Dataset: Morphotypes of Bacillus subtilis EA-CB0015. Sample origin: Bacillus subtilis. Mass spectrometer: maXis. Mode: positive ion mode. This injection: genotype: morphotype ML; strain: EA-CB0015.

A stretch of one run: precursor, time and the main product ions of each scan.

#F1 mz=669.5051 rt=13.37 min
m/z 430.831 I 51, m/z 457.973 I 70, m/z 481.389 I 63, m/z 539.003 I 46, m/z 539.996 I 94, m/z 545.920 I 54, m/z 550.828 I 46, m/z 602.021 I 159, m/z 611.837 I 47, m/z 622.029 I 1000, m/z 622.971 I 69, m/z 623.027 I 154, m/z 623.095 I 57, m/z 640.989 I 48

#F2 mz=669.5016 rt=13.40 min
m/z 234.822 I 66, m/z 412.835 I 47, m/z 538.023 I 60, m/z 540.006 I 119, m/z 540.439 I 81, m/z 589.985 I 49, m/z 602.025 I 110, m/z 603.035 I 51, m/z 622.031 I 1000, m/z 623.005 I 81, m/z 623.048 I 146, m/z 641.012 I 59

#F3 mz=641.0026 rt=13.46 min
m/z 203.961 I 65, m/z 250.936 I 63, m/z 253.987 I 77, m/z 455.984 I 130, m/z 487.873 I 78, m/z 517.236 I 89, m/z 517.998 I 130, m/z 540.015 I 117, m/z 542.022 I 90, m/z 575.929 I 79, m/z 582.010 I 162, m/z 583.017 I 80, m/z 601.973 I 141, m/z 602.026 I 1000, m/z 603.022 I 257, m/z 604.038 I 84, m/z 617.959 I 65, m/z 638.980 I 99

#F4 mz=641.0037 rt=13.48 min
m/z 127.991 I 79, m/z 435.996 I 79, m/z 454.366 I 91, m/z 455.983 I 90, m/z 460.001 I 103, m/z 520.007 I 103, m/z 562.033 I 84, m/z 574.656 I 72, m/z 582.022 I 178, m/z 601.836 I 81, m/z 602.024 I 1000, m/z 602.992 I 99, m/z 603.038 I 122, m/z 617.969 I 77

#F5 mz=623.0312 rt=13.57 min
m/z 269.936 I 52, m/z 289.943 I 78, m/z 331.955 I 138, m/z 351.960 I 88, m/z 393.970 I 256, m/z 395.967 I 49, m/z 413.978 I 162, m/z 415.972 I 153, m/z 455.987 I 207, m/z 457.980 I 70, m/z 475.993 I 252, m/z 477.988 I 424, m/z 478.984 I 52, m/z 540.006 I 1000, m/z 541.010 I 111, m/z 558.016 I 343, m/z 559.016 I 49, m/z 623.032 I 847

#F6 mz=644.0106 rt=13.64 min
m/z 309.967 I 61, m/z 352.939 I 67, m/z 391.979 I 57, m/z 396.958 I 55, m/z 440.094 I 64, m/z 447.926 I 65, m/z 455.999 I 83, m/z 478.992 I 63, m/z 486.729 I 57, m/z 514.161 I 94, m/z 581.995 I 95, m/z 601.970 I 101, m/z 602.019 I 626, m/z 603.028 I 171, m/z 619.988 I 97, m/z 622.027 I 62, m/z 637.961 I 55, m/z 644.014 I 1000

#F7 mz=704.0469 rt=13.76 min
m/z 540.013 I 50, m/z 582.006 I 54, m/z 602.029 I 403, m/z 603.030 I 59, m/z 622.031 I 98, m/z 643.953 I 112, m/z 644.016 I 1000, m/z 645.018 I 139, m/z 657.818 I 53, m/z 701.937 I 57

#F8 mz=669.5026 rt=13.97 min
m/z 228.970 I 48, m/z 293.090 I 55, m/z 299.042 I 56, m/z 520.033 I 75, m/z 540.033 I 56, m/z 568.001 I 58, m/z 582.004 I 73, m/z 602.026 I 207, m/z 621.975 I 84, m/z 622.029 I 1000, m/z 623.032 I 250, m/z 648.499 I 51, m/z 648.990 I 48, m/z 649.477 I 68

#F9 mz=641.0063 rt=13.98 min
m/z 206.968 I 62, m/z 260.051 I 67, m/z 263.981 I 63, m/z 305.051 I 73, m/z 332.016 I 60, m/z 432.974 I 69, m/z 436.997 I 60, m/z 455.988 I 103, m/z 540.008 I 61, m/z 582.005 I 125, m/z 583.039 I 81, m/z 601.715 I 60, m/z 601.943 I 107, m/z 602.029 I 1000, m/z 602.932 I 66, m/z 603.025 I 87, m/z 622.040 I 61, m/z 637.970 I 72

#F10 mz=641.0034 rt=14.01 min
m/z 314.864 I 67, m/z 339.004 I 58, m/z 393.962 I 57, m/z 435.992 I 58, m/z 471.038 I 58, m/z 519.016 I 72, m/z 520.009 I 63, m/z 537.940 I 61, m/z 539.998 I 61, m/z 564.789 I 63, m/z 582.016 I 196, m/z 602.019 I 1000, m/z 603.027 I 192, m/z 604.018 I 82, m/z 619.974 I 61, m/z 622.025 I 68, m/z 631.002 I 69, m/z 637.972 I 81

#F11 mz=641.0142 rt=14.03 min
m/z 163.013 I 47, m/z 291.081 I 65, m/z 306.944 I 59, m/z 317.981 I 54, m/z 373.965 I 71, m/z 455.998 I 62, m/z 481.983 I 51, m/z 517.914 I 66, m/z 521.999 I 96, m/z 582.028 I 95, m/z 602.030 I 1000, m/z 603.026 I 205, m/z 604.031 I 67, m/z 619.981 I 68, m/z 621.989 I 51, m/z 637.996 I 69
